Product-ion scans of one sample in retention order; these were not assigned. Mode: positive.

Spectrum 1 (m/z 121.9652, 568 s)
strong (>30%): 121.9648
medium (5-30%): 83.0624 80.9379
weak (<5%): 103.9551

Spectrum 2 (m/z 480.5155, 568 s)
strong (>30%): 480.5171
medium (5-30%): 98.9851 311.1345 137.8524 283.1159 435.3709 291.0651 224.2345 257.2614 242.2511 191.9075 346.7904 242.2867 90.0636

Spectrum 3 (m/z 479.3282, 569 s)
strong (>30%): 479.3241 98.9844
medium (5-30%): 311.1371 435.3596 124.9287 309.1020 432.3620
weak (<5%): 241.1187 255.0643 203.1288 284.3030 283.1691 113.1296 139.0754

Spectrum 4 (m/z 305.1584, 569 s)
strong (>30%): 305.1552
medium (5-30%): 80.0485 168.0332 238.7479
weak (<5%): 149.0804 113.0613 190.0101

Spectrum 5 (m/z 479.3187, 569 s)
strong (>30%): 479.3222 98.9841
medium (5-30%): 267.1707 436.3656 477.2737
weak (<5%): 193.0611 251.7881 85.1051 140.9570 435.3783 360.0135 476.4913 140.0655 465.3810

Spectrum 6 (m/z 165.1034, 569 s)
strong (>30%): 124.0847 148.0864
medium (5-30%): 125.0776 83.0640 135.0432 149.0662 126.0722 94.0615 107.0589 123.0780

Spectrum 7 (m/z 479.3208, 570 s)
strong (>30%): 479.3246 98.9839
medium (5-30%): 435.3489 116.9911 267.1680 80.9492 311.1396
weak (<5%): 166.0873 476.8963 169.1992 168.0378 112.0494 214.2511 436.9832

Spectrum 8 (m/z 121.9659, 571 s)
strong (>30%): 121.9644
medium (5-30%): 81.0442

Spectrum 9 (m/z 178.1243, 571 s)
strong (>30%): 178.1214
medium (5-30%): 119.0476 91.0559 162.0805 96.0776
weak (<5%): 137.1039 163.1059

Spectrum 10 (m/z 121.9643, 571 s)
strong (>30%): 121.9664
weak (<5%): 83.0600

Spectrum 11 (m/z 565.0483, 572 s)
strong (>30%): 282.2809 310.3087 563.3646
medium (5-30%): 562.3568 327.3350 220.9947 311.3038 226.9478 364.2768 148.0736 286.9650 309.3223 422.7411 565.0527

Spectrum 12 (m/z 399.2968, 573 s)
strong (>30%): 327.2011 392.7819 299.1451 124.9679 397.1916 395.9065 397.3089 397.3697 195.1052 283.8195 295.1931 241.1374 353.2006 284.8071

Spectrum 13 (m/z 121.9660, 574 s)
strong (>30%): 121.9651
weak (<5%): 105.0695 103.9548

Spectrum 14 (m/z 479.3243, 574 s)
strong (>30%): 479.3234
medium (5-30%): 98.9838 116.9965
weak (<5%): 283.1897 124.9405 311.1461 267.1689 87.0434 253.8191 90.9760 435.3805 254.0540 239.1644 477.2816

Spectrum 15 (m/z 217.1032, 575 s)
strong (>30%): 217.1051
medium (5-30%): 200.1199 147.0773 80.9484 159.0543 192.9857 133.0512

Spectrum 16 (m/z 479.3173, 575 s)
strong (>30%): 479.3233
medium (5-30%): 98.9823 124.9380 435.3552 311.1320
weak (<5%): 169.0310 256.3026 407.9723 440.3769 476.4033 88.9569 226.2208 268.1749 225.2341

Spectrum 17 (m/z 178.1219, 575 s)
strong (>30%): 178.1180
medium (5-30%): 119.0471 121.0583 147.0710 137.0907 150.0858 159.1180

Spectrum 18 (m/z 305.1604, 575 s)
strong (>30%): 303.1388 80.9504 91.0533 231.0928 258.0016 246.2251 123.1147 136.0502 267.1552 212.2425

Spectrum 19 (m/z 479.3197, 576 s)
strong (>30%): 479.3234
medium (5-30%): 98.9845
weak (<5%): 124.9311 311.1393 477.0846 389.3143 265.1519 159.1127 219.1338 268.1670 437.3619 184.8887 435.3627 146.0386

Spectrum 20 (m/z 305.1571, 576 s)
strong (>30%): 305.1547
medium (5-30%): 80.0501 302.1986 149.1065 91.0526
weak (<5%): 147.0123 287.1591

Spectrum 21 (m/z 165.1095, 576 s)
strong (>30%): 165.1122 124.0857
medium (5-30%): 83.0600 148.0866 137.0710 80.9471 123.0926 125.0690
weak (<5%): 107.0574

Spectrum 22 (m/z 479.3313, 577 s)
strong (>30%): 98.9830
medium (5-30%): 267.1726 311.1376 477.2750 477.3131 124.9378 435.3586 411.9160 422.3282 227.2009 154.0010 298.0133 231.1204 338.1544

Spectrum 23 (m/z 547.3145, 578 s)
strong (>30%): 479.3273 547.3170
medium (5-30%): 480.3272 545.3560 544.3781 211.0428 208.0577 478.8876 136.0806 192.9054 124.9413 133.9796 400.9761 299.1806

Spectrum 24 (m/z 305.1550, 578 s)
strong (>30%): 305.1555
medium (5-30%): 80.0491 177.0551 168.0422 303.1488 163.0942

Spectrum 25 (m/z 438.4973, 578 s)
strong (>30%): 98.9829 438.5017
medium (5-30%): 116.9936 100.9866
weak (<5%): 162.0422 267.1773 226.0916 211.0445 132.9814 378.2731 186.2248 153.0649 252.8705 272.9679

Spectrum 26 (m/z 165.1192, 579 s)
strong (>30%): 124.0867
medium (5-30%): 83.0596 147.0961 149.0820
weak (<5%): 123.0919

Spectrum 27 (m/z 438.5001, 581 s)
strong (>30%): 98.9836 438.5030
medium (5-30%): 89.0608 116.9934
weak (<5%): 436.6686 85.1037 87.0441 286.2002 147.0117 210.1640 268.9959 272.3242 203.1237 182.1879

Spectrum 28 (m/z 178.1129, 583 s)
strong (>30%): 97.0777 119.0500 108.9046

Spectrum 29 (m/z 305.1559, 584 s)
strong (>30%): 305.1577
medium (5-30%): 212.2382 303.1408 91.0535 211.9562 227.1264 302.2368 80.0481 233.1290 213.2414
weak (<5%): 201.1127 168.0337 169.0305 303.1778

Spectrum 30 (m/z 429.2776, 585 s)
strong (>30%): 427.2994 429.2812
medium (5-30%): 90.9802 426.9864 165.0454 226.9542 337.2130 240.9967 135.0812 249.1508 348.7756 291.8745 371.1645 165.0879

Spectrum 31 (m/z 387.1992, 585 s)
strong (>30%): 387.1990 385.2536 341.1918
medium (5-30%): 385.2924 385.2152 169.0331 216.9213 80.9466 132.0402 208.9624 284.1415 104.0109 227.1856 253.1564

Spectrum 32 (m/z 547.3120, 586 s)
strong (>30%): 479.3257 545.3688 547.3162
medium (5-30%): 480.3210 479.2572 544.3928 124.9342 87.0441 343.2328 409.2115 467.4257 347.8131 90.9766 235.1558

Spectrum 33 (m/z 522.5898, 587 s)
strong (>30%): 522.5971
medium (5-30%): 479.3273 520.5793
weak (<5%): 480.3225 190.8960 520.1380 354.8905 177.1219 329.2528 188.1013 203.1788 177.0381 478.8417 286.9929

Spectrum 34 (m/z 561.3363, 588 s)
strong (>30%): 559.3778 559.5199
medium (5-30%): 515.3131 195.1275 124.0874 282.2778 232.9989 399.2374 359.0296 255.1584 479.3188 516.3292 151.0041 207.0139

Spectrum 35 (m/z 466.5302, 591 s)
strong (>30%): 466.5339
medium (5-30%): 90.9769
weak (<5%): 139.1423 239.1468 185.9697 345.1671 81.0688 205.1928 309.9836 232.9805 110.0959 241.2715 315.2932 463.7288

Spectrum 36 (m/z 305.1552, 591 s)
strong (>30%): 305.1571
medium (5-30%): 190.0262
weak (<5%): 81.0670 151.0107 87.9772 147.0079 168.0334 224.1489 216.0077 170.0268 138.9101 169.0981 206.1362 303.1313

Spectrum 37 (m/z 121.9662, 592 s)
strong (>30%): 121.9654
weak (<5%): 90.9358

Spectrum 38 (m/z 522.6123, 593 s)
strong (>30%): 479.3187
medium (5-30%): 480.3286 461.2567 147.0131 479.0150 326.8996 519.5711 87.0607 89.0638 166.0893 296.2892 353.2246 520.5929 226.1788

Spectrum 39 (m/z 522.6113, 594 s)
strong (>30%): 479.3253 480.3221 226.9470 98.9848 90.9778 520.5619 80.9487
medium (5-30%): 444.1150 228.2713 208.9130 334.9746 216.9168 85.1008 403.0765

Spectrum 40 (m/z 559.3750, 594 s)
strong (>30%): 559.3810
medium (5-30%): 515.3186 203.1264 557.2529 539.3315 406.7344
weak (<5%): 153.0621 516.7516 101.0921 124.0849 494.8438 492.9940 557.3750 457.3423

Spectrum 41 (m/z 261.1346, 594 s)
strong (>30%): 90.9763 259.2084 164.1141 89.9919 234.1511
medium (5-30%): 202.8560 259.1171 216.1192 126.0233 168.9943

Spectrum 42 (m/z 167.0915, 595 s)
strong (>30%): 124.0866
medium (5-30%): 125.0732 125.1096
weak (<5%): 83.0699 126.0709 151.0137 84.0454 165.1064

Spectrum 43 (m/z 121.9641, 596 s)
strong (>30%): 121.9648
medium (5-30%): 122.0930 122.0708

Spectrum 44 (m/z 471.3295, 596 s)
strong (>30%): 471.3292
medium (5-30%): 95.0840 468.5377 147.0125 341.9898 226.9485 233.0340 401.0044 268.8195 400.4098 468.2673 196.9898 239.0618 327.0105

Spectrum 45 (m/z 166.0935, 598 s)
strong (>30%): 166.0973 124.0858
medium (5-30%): 125.0679
weak (<5%): 123.9777 111.0895 148.0895 83.0595

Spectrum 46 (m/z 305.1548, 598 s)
strong (>30%): 305.1558
medium (5-30%): 168.0383 212.2405 303.1808 80.9485 91.0574 261.1079 80.0537 170.0250 221.0896 238.0173 303.1418 247.0541 238.9475

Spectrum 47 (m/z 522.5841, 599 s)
strong (>30%): 479.3226 520.5802 271.3262 481.3274 519.3697 226.9538 246.9874 270.3241 364.1086 497.3199
medium (5-30%): 369.9421 170.0255 435.9816 162.9985

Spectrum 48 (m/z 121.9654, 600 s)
strong (>30%): 121.9658
weak (<5%): 104.0500

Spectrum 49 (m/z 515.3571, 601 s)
strong (>30%): 515.3503
medium (5-30%): 513.5256 182.8755 175.0369 98.9857 369.9810 175.9570 313.0523 468.8881 350.2061 512.3568 147.0123 445.2931 470.3166

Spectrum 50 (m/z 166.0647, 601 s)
strong (>30%): 124.0871
medium (5-30%): 83.0623 125.0891
weak (<5%): 107.0615 151.0905 83.0473 123.0773 126.0118

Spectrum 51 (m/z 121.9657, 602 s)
strong (>30%): 121.9654
weak (<5%): 108.9493

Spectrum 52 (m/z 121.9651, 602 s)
strong (>30%): 121.9658
weak (<5%): 81.5660

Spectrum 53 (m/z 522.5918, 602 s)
strong (>30%): 522.5962
medium (5-30%): 479.3242 520.5728 270.3149
weak (<5%): 90.9750 311.1282 216.9231 387.0308 148.9374 242.2744 124.9360 263.2023 268.2609 82.9432

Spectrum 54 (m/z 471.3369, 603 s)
strong (>30%): 468.5421 200.9403 468.3001 425.3229 90.9731 113.1324 469.5330 148.0099 211.0444 469.4407 401.1969 138.9024 252.8768 283.1731

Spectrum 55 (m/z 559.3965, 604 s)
strong (>30%): 557.3592 515.3173 557.5093 511.9504 557.2730 123.0534 222.9762 140.0632 82.9450 539.5330 250.1079 457.3349 483.4517 514.2543

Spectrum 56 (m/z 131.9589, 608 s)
strong (>30%): 121.9647
medium (5-30%): 123.9658 87.0344 131.9610 86.0987 87.1039

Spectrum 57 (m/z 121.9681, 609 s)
strong (>30%): 121.9656
weak (<5%): 110.9360 108.9448

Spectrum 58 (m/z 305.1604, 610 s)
strong (>30%): 305.1571
medium (5-30%): 91.0529 212.2327 168.0370 190.0175 188.0695 160.9828 147.0100
weak (<5%): 191.0121 90.9752 144.0782 303.1453 151.0101 221.0211

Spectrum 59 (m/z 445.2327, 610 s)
strong (>30%): 445.2393 443.3380 443.3023
medium (5-30%): 267.0858 378.2372 90.9741 403.1969 391.2407 405.2731 378.2671 380.9554 226.9511 218.9325 249.0469

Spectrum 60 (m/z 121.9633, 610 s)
strong (>30%): 121.9659
weak (<5%): 103.9556 110.9449

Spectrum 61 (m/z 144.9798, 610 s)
strong (>30%): 121.9654
medium (5-30%): 144.9812 131.9610
weak (<5%): 123.9647 122.9711

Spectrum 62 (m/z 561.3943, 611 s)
strong (>30%): 559.3812 559.5188
medium (5-30%): 515.3167 101.0711 390.9736 559.1757 267.2695 559.2938 255.0123 559.2618 224.1046 80.9476 282.2864 479.3222

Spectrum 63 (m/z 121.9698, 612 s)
strong (>30%): 121.9652
weak (<5%): 122.0954

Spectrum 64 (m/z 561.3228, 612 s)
strong (>30%): 561.3246 559.3839 559.5164
medium (5-30%): 559.3128 516.9988 515.3171 216.0683 163.0024 281.2928 450.5312 158.9624 392.9780 124.0833 376.9439

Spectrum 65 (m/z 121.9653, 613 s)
strong (>30%): 121.9654
weak (<5%): 81.0684

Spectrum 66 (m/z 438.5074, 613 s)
strong (>30%): 438.5023
medium (5-30%): 98.9832 104.0163
weak (<5%): 90.9778 152.0101 158.9649 288.9626 310.0129 190.0164 257.1600 259.0096 397.0342 100.9866 214.9994

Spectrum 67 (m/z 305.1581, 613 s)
strong (>30%): 305.1556 170.0287
medium (5-30%): 303.1447 168.0356 80.9465 80.0504 104.0042 212.2373 87.9748 258.0022
weak (<5%): 190.0131 146.8613 261.9742

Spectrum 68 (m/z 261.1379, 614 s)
strong (>30%): 90.9795 126.0307 175.0983 245.1560

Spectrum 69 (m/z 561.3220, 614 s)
strong (>30%): 559.3839 561.3203 559.5121
medium (5-30%): 282.2754 219.0495 254.0330 90.9803 515.3171 226.9329 303.2039 326.0019 520.2693 310.3088 394.9981

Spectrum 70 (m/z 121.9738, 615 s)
strong (>30%): 103.9579

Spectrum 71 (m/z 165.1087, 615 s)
strong (>30%): 124.0841 148.0941
medium (5-30%): 83.0601 84.0430 121.1327 147.0889 107.0543 124.1076 82.0619 125.0614 81.0426 145.0788

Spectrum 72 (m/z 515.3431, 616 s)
strong (>30%): 111.0829 197.9851 167.0041 346.9841 371.2202 513.3322 446.9380 250.9639 295.0970 470.8920 176.0244 348.9889 190.0266 310.9677

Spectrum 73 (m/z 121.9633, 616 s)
strong (>30%): 121.9657
weak (<5%): 82.0676 84.0798 80.9449 98.9501 95.0718

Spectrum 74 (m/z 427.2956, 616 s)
strong (>30%): 90.9752 95.0878 162.9949 226.0056 226.9267 425.4931 337.1398 158.9591 182.1258 191.9010 425.1754 80.9479 207.0994 82.9438

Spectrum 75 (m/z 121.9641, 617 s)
strong (>30%): 121.9662
medium (5-30%): 122.0955 122.0708

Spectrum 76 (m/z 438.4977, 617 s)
strong (>30%): 98.9848 133.1063 242.9332
medium (5-30%): 134.9987 93.0696 133.0801 233.0141 381.7471 116.9942 118.9687 243.1332 132.9867 170.0303 436.2653

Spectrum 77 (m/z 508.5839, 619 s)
strong (>30%): 508.5774
medium (5-30%): 505.3446 200.9769 438.2006 200.0964 80.9417 363.2343 277.0991 314.9433 216.9349 327.1931 465.2912 506.3284 170.0237

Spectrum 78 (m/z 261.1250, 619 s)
strong (>30%): 90.9811 204.1330 126.0277

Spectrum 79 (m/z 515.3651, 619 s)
strong (>30%): 479.7524 176.9362 213.0094 406.9431 512.3504 311.1162 470.3296 177.0483 457.0434 243.1140 446.2633 513.3609 512.4873 405.1869

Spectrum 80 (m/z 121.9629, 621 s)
strong (>30%): 121.9663
weak (<5%): 81.0449

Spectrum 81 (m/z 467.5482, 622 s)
strong (>30%): 322.9745 325.2466 168.9618 89.0581 267.1204 465.4759 233.0294 283.1773 309.0856 465.2260 390.4518 423.3318 147.0134 255.0092

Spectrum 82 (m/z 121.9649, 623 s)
strong (>30%): 121.9656
weak (<5%): 103.9524 89.8503 106.5251

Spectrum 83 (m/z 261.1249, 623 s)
strong (>30%): 90.9765 164.0839 231.1353 206.1210 191.9031
medium (5-30%): 125.0801

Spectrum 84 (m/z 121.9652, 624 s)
strong (>30%): 121.9645
weak (<5%): 95.0608

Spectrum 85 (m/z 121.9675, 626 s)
strong (>30%): 121.9655
weak (<5%): 108.9408

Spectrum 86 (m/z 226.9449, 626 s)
strong (>30%): 90.9760
medium (5-30%): 158.9594 184.9872 184.1111 111.1148 184.2007
weak (<5%): 139.1083 211.0993 110.0690

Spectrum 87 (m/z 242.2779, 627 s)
strong (>30%): 85.1012
medium (5-30%): 86.1044 201.0106 95.0619

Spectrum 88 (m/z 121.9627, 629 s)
strong (>30%): 121.9646
weak (<5%): 80.9379

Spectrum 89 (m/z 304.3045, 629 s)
strong (>30%): 258.0069 168.0326 190.0240 151.0095 170.0257 302.2032 302.7836
medium (5-30%): 302.2891 192.9734 136.9813 259.0127 212.2266 122.8354 169.0385

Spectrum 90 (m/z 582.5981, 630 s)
strong (>30%): 282.2804 537.5366
medium (5-30%): 283.2800 299.2975 281.2974 538.5370 287.1733 117.0944 282.1465 225.0034 574.3021 138.9790 171.0327 330.2260

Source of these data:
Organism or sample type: Homo sapiens
MS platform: maXis
Study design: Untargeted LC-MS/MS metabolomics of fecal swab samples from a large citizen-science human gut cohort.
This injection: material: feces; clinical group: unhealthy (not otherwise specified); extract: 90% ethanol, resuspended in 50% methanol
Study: AmericanGut3K dataset
MassIVE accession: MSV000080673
